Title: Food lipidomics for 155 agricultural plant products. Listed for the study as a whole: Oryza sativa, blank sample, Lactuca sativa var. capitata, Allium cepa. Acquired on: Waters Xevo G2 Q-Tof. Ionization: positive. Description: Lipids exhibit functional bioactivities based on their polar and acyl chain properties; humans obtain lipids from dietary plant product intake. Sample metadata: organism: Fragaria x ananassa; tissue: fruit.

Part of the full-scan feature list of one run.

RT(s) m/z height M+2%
265 1263.785 3.0e2 -
266 170.130 5.3e2 -
266 619.513 3.7e2 -
267 760.454 9.4e2 -
267 1545.149 6.0e2 -
267 740.507 4.9e2 -
268 147.932 7.0e2 -
268 1519.193 4.2e2 -
268 761.756 3.0e2 -
269 779.535 5.2e2 -
269 1478.109 5.0e2 -
270 169.134 4.7e2 -
270 575.495 2.5e2 -
271 1546.183 8.8e2 -
271 788.527 5.4e2 -
272 790.612 3.1e2 -
272 128.103 2.2e2 -
273 716.514 1.0e3 -
273 147.931 9.9e2 -
273 829.618 7.0e2 -
273 171.150 4.0e2 -
273 392.284 2.8e2 -
274 661.547 8.2e2 -
274 690.509 6.3e2 -
274 1263.732 3.9e2 -
276 714.506 8.8e2 -
276 692.544 4.4e2 -
277 597.486 1.0e3 -
277 427.383 6.3e2 -
277 1572.156 4.6e2 -
277 151.123 3.2e2 -
279 770.569 7.9e2 -
279 717.529 3.7e2 -
280 808.574 9.9e2 -
280 672.521 8.5e2 -
280 771.568 7.8e2 -
280 688.500 6.5e2 -
280 167.033 3.6e2 -
280 787.447 3.3e2 -
281 814.635 5.3e2 -
281 597.598 2.6e2 -
282 190.960 7.8e2 -
282 775.603 5.6e2 -
282 691.507 3.0e2 -
283 763.623 5.1e2 -
283 776.610 9.9e2 -
283 301.220 4.0e2 -
283 800.608 3.9e2 -
283 792.596 2.4e2 -
284 450.351 5.6e2 -
284 843.592 4.5e2 -
284 817.563 3.5e2 -
285 816.584 6.2e2 -
285 775.589 3.6e2 -
285 805.551 3.0e2 -
285 128.109 2.6e2 -
285 129.105 2.4e2 -
286 724.606 4.6e2 -
286 279.162 2.5e2 -
288 815.617 2.3e2 -
289 838.638 8.8e2 -
289 724.415 2.9e2 -
289 207.161 2.5e2 -
291 705.584 9.2e2 -
291 678.602 8.7e2 -
291 139.123 4.2e2 -
291 575.498 3.1e2 -
291 657.490 3.0e2 -
292 690.577 8.8e2 -
292 750.616 6.5e2 -
292 664.588 4.8e2 -
292 623.535 3.2e2 -
292 167.039 3.0e2 -
293 339.294 4.8e2 -
293 183.152 3.5e2 -
294 778.521 4.6e2 -
294 673.483 2.7e2 -
294 1197.837 2.2e2 -
295 128.103 7.7e2 -
295 690.565 6.0e2 -
295 715.510 4.3e2 -
295 170.123 3.9e2 -
295 427.366 2.3e2 -
295 170.129 7.2e2 -
295 746.569 7.0e2 -
295 601.502 5.9e2 -
295 801.629 4.1e2 -
295 503.408 3.0e2 -
295 778.563 2.2e2 -
296 762.588 8.9e2 -
296 190.956 7.8e2 -
296 718.552 5.6e2 -
296 612.194 3.9e2 -
296 183.147 3.7e2 -
296 585.526 3.3e2 -
296 744.561 3.3e2 -
296 697.492 2.7e2 -
296 599.510 1.0e3 -
296 128.108 6.3e2 -
296 778.537 6.0e2 -
